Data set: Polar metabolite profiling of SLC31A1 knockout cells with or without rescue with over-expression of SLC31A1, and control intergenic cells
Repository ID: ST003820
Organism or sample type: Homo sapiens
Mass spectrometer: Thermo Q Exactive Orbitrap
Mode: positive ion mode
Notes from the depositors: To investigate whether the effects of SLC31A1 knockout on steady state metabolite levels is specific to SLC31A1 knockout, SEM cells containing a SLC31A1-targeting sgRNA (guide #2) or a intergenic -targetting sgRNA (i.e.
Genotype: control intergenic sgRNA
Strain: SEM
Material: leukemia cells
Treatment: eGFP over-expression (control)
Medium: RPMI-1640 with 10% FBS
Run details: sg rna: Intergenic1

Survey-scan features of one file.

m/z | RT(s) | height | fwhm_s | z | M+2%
144.982 | 8 | 1.2e7 | 89 | 1 | 45
118.086 | 23 | 2.6e6 | 22 | - | -
124.087 | 41 | 6.6e6 | 18 | - | -
103.087 | 41 | 5.3e6 | 6 | - | -
101.071 | 41 | 2.8e6 | 16 | - | -
118.086 | 47 | 3.0e6 | 58 | - | -
85.076 | 56 | 1.3e7 | 7 | - | -
103.087 | 56 | 3.6e6 | 7 | - | -
124.087 | 58 | 7.4e6 | 16 | - | -
130.159 | 62 | 3.0e6 | 42 | - | -
112.087 | 69 | 8.2e6 | 16 | - | -
125.082 | 69 | 3.4e6 | 58 | - | -
124.087 | 87 | 7.0e6 | 18 | - | -
112.087 | 87 | 6.3e6 | 24 | - | -
137.082 | 87 | 2.8e6 | 24 | - | -
85.076 | 95 | 1.6e7 | 6 | - | -
904.591 | 95 | 5.7e6 | 18 | 1 | 28
627.535 | 95 | 5.1e6 | 21 | - | -
790.564 | 95 | 4.9e6 | 25 | 1 | -
836.547 | 95 | 3.8e6 | 16 | 1 | -
838.561 | 95 | 3.8e6 | 18 | 1 | 27
902.394 | 96 | 4.1e6 | 11 | 1 | 18
87.399 | 96 | 3.9e6 | 8 | - | -
885.368 | 96 | 2.5e6 | 11 | 1 | -
856.584 | 98 | 6.0e6 | 16 | 1 | -
830.569 | 98 | 4.1e6 | 17 | 1 | -
786.601 | 100 | 1.6e8 | 24 | 1 | -
758.570 | 100 | 6.8e7 | 22 | 1 | -
808.585 | 100 | 6.6e7 | 19 | 1 | -
810.600 | 100 | 6.2e7 | 21 | 1 | -
784.585 | 100 | 3.7e7 | 21 | 1 | -
834.600 | 100 | 3.6e7 | 19 | 1 | -
782.569 | 100 | 3.5e7 | 21 | 1 | -
806.569 | 100 | 3.5e7 | 17 | 1 | -
832.585 | 100 | 3.1e7 | 19 | 1 | -
836.615 | 100 | 1.7e7 | 21 | 1 | -
772.585 | 100 | 1.3e7 | 22 | 1 | -
747.573 | 100 | 1.1e7 | 25 | - | -
730.539 | 100 | 1.0e7 | 19 | 1 | -
391.284 | 100 | 9.1e6 | 13 | 1 | -
84.509 | 100 | 9.1e6 | 24 | - | -
766.537 | 100 | 7.1e6 | 22 | 1 | -
756.554 | 100 | 7.1e6 | 19 | - | -
768.590 | 100 | 7.0e6 | 22 | 1 | -
769.557 | 100 | 5.9e6 | 25 | 1 | -
87.399 | 100 | 5.7e6 | 17 | - | -
750.542 | 100 | 5.5e6 | 25 | - | -
854.569 | 100 | 5.5e6 | 16 | 1 | -
792.554 | 100 | 5.2e6 | 25 | 1 | -
815.635 | 100 | 4.8e6 | 27 | 1 | -
766.574 | 100 | 4.8e6 | 21 | 1 | -
724.528 | 100 | 4.7e6 | 27 | 1 | -
84.620 | 100 | 4.2e6 | 22 | - | -
804.554 | 100 | 4.2e6 | 17 | 1 | -
860.616 | 100 | 3.6e6 | 17 | 1 | -
797.624 | 100 | 3.5e6 | 22 | - | -
796.584 | 100 | 3.5e6 | 22 | 1 | -
81.394 | 100 | 3.4e6 | 21 | - | -
634.452 | 100 | 3.2e6 | 17 | 1 | -
858.599 | 100 | 3.0e6 | 17 | 1 | -
791.625 | 100 | 2.8e6 | 24 | - | -
87.511 | 100 | 2.6e6 | 22 | - | -
84.285 | 100 | 2.4e6 | 21 | - | -
732.554 | 101 | 9.3e7 | 22 | 1 | 28
780.554 | 101 | 1.0e7 | 19 | 1 | -
794.605 | 101 | 8.6e6 | 22 | 1 | -
775.604 | 101 | 5.7e6 | 25 | 1 | -
747.609 | 101 | 5.6e6 | 25 | 1 | -
704.525 | 101 | 5.2e6 | 19 | 1 | -
792.590 | 101 | 4.4e6 | 21 | 1 | -
800.615 | 101 | 3.8e6 | 22 | 1 | -
772.621 | 101 | 3.6e6 | 29 | 1 | -
722.507 | 101 | 3.3e6 | 14 | 1 | -
820.621 | 101 | 3.1e6 | 19 | - | -
720.553 | 101 | 3.1e6 | 22 | - | -
678.476 | 101 | 3.0e6 | 14 | 1 | 54
716.559 | 101 | 2.8e6 | 22 | 1 | -
124.087 | 103 | 1.2e7 | 6 | - | -
184.073 | 103 | 1.1e7 | 24 | - | -
744.590 | 103 | 5.4e6 | 25 | 1 | -
87.398 | 103 | 3.4e6 | 19 | - | -
798.599 | 103 | 3.0e6 | 24 | 1 | -
862.628 | 103 | 2.7e6 | 24 | 1 | -
760.585 | 104 | 2.4e8 | 24 | 1 | 13
706.538 | 104 | 2.0e7 | 22 | 1 | 12
744.554 | 104 | 1.1e7 | 25 | 1 | -
814.631 | 104 | 1.0e7 | 25 | - | -
84.507 | 104 | 5.8e6 | 25 | - | -
718.538 | 104 | 5.2e6 | 24 | 1 | -
460.328 | 104 | 3.5e6 | 9 | - | -
757.557 | 104 | 3.5e6 | 19 | - | -
770.605 | 104 | 3.2e6 | 22 | - | -
361.222 | 104 | 2.7e6 | 14 | - | -
84.619 | 104 | 2.6e6 | 24 | - | -
776.555 | 104 | 2.5e6 | 22 | 1 | -
778.574 | 104 | 2.5e6 | 29 | - | -
774.600 | 106 | 1.2e7 | 25 | - | -
794.568 | 106 | 4.2e6 | 25 | - | -
788.615 | 107 | 9.9e7 | 25 | 1 | 13
393.286 | 107 | 9.2e7 | 17 | 1 | 3
